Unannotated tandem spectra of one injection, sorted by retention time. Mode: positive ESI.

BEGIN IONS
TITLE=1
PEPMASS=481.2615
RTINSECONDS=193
157.1403 132
161.9971 121
169.1025 162
171.0724 123
180.1012 159
185.1245 117
191.1024 128
203.1155 141
226.1405 148
232.0565 121
233.1644 130
243.1020 139
261.1558 141
267.0452 126
278.8682 144
280.8759 117
283.1351 126
286.1772 234
299.1171 128
343.9584 121
345.1368 130
361.1123 141
371.1617 128
386.1040 126
407.3061 180
438.1034 130
457.2533 148
481.2649 999
END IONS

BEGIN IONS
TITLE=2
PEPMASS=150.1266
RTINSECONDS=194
91.0527 70
95.0706 95
105.0528 85
106.0656 176
108.0782 86
115.0568 65
118.0669 83
120.0826 183
121.0764 90
130.0650 85
130.8737 45
132.0831 60
133.8455 66
134.0968 845
135.1038 999
135.1303 120
135.8422 45
135.9350 48
136.1041 171
137.0813 85
143.0040 65
146.9747 91
150.1264 141
END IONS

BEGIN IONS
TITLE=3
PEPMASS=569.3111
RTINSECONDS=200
136.0719 139
157.1005 150
159.0874 137
180.0853 150
187.1368 134
229.1584 132
245.1420 150
247.9826 139
260.1567 160
295.1345 160
296.1783 150
368.2270 147
384.1448 178
408.8341 175
411.0301 150
419.7100 147
427.6776 163
428.1634 142
457.1217 150
463.2566 142
463.4794 168
480.5664 178
482.2039 134
485.1846 152
491.1735 134
536.5515 150
540.0953 152
569.3154 999
END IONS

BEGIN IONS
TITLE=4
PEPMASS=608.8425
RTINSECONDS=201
109.0288 260
113.0597 168
125.0236 93
127.0379 248
128.0445 96
137.0231 257
141.0538 999
142.0585 267
169.0455 205
170.0616 134
187.0557 224
189.1543 93
271.1820 105
289.0445 96
358.7758 193
360.7680 364
361.7863 117
363.1048 94
367.0671 97
382.1972 102
382.8939 97
440.7949 99
466.8010 158
468.7918 281
497.8210 97
505.1254 101
514.7888 161
523.7672 99
END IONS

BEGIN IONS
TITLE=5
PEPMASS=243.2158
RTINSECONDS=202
95.0866 551
96.0901 168
96.9367 123
97.0758 185
98.9774 171
101.9492 205
107.0490 134
113.0931 157
114.1026 585
115.9637 120
117.0042 157
125.0569 177
125.9666 154
128.9887 140
130.1222 128
131.1311 171
145.0270 148
156.8811 151
160.9983 197
176.0831 134
183.1590 200
183.1817 314
184.1682 999
185.1726 322
197.0131 174
209.0264 131
211.0396 131
216.9201 171
END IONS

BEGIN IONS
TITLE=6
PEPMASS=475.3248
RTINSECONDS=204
136.0719 133
137.0440 125
140.0941 106
141.0537 133
152.9772 121
197.0576 117
211.0655 127
227.0903 127
236.1185 110
251.9376 110
253.1457 114
281.0528 106
290.9611 135
295.0763 137
317.6840 129
321.0699 110
344.1857 137
349.9825 125
355.0568 108
363.0325 121
376.1591 114
381.1782 121
383.2169 106
412.2373 117
430.0143 108
458.2285 114
460.2757 152
475.3232 999
END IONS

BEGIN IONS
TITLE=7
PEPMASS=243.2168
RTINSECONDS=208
71.9167 199
95.0104 161
95.0609 152
96.0764 166
97.0777 254
108.0498 158
109.1012 190
110.0741 169
113.0959 459
114.1035 511
117.0699 175
128.0636 199
130.1205 336
131.1219 184
140.9176 166
155.0097 158
163.1086 202
165.0511 178
173.8900 175
179.0292 166
184.0487 175
184.1700 999
184.1973 172
185.1679 266
197.0632 187
223.9909 161
226.0627 190
241.0677 181
END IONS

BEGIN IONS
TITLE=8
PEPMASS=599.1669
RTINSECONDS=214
141.0558 83
212.1765 97
247.0934 88
340.9975 87
358.1273 117
371.1415 234
372.1489 88
439.8634 82
464.1354 116
465.1492 114
479.1819 834
480.1803 342
481.1843 117
509.1731 511
509.2609 77
510.1740 209
512.1584 111
515.1934 178
517.0071 91
523.6667 77
527.1977 78
537.1657 999
538.1714 504
539.1807 96
551.7271 76
553.1683 157
581.1662 116
599.1741 123
END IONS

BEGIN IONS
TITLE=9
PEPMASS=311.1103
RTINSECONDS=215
105.0712 134
107.0500 999
108.0544 243
109.0273 168
117.0550 115
119.0477 115
123.0465 132
123.0775 111
131.0469 122
133.0731 107
141.0159 183
147.0385 118
147.0786 117
157.0668 109
158.0725 107
161.1019 138
165.0535 124
167.9969 107
168.1362 113
175.0583 117
175.0774 115
178.9069 130
179.0693 113
185.1061 130
201.0533 183
201.9969 111
215.0669 241
220.0236 107
END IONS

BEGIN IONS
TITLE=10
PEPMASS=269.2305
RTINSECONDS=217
63.0497 56
94.0740 53
105.0712 44
109.1012 46
114.9138 46
119.0855 58
123.1172 67
124.0901 51
126.1022 999
127.1084 56
136.9765 66
141.0522 45
143.1288 140
145.0222 52
160.8973 44
161.0286 40
175.0757 57
175.8983 40
179.0399 43
179.1118 61
187.1097 47
196.0477 47
197.1332 43
209.9713 46
210.1807 65
219.0268 72
253.0952 49
END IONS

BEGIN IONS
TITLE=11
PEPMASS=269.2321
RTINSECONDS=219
97.9916 118
98.0606 170
118.0042 159
119.0094 114
119.0897 164
126.1038 999
127.1037 143
132.9330 116
138.9048 123
140.0070 107
141.0757 139
143.1292 136
146.0641 123
148.0430 120
151.9746 141
152.1144 139
157.0062 127
180.9810 132
184.0541 111
191.0419 123
209.0781 143
210.1875 141
224.9212 109
227.0573 125
236.9724 148
242.9159 100
246.0214 104
269.2315 98
END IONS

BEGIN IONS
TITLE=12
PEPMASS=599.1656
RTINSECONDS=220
136.0603 42
153.0141 41
170.1471 42
187.1667 46
200.1511 40
211.1060 45
275.0857 58
346.0544 44
371.1449 114
417.9178 43
463.9892 43
464.1521 70
479.1817 286
480.1841 79
509.1744 161
515.2119 43
527.1837 40
537.1674 999
538.1687 420
539.1663 138
540.1757 52
571.1496 45
599.1724 77
END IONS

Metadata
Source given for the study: Scleractinia
Instrument: maXis
Preparation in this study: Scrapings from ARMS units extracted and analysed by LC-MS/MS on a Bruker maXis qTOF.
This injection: material: ARMS unit scrapings; setting: coral reef with pH gradient, Papua New Guinea; method: maXis qTOF LC-MS
Title: Papua New Guinea pH gradient ARMS
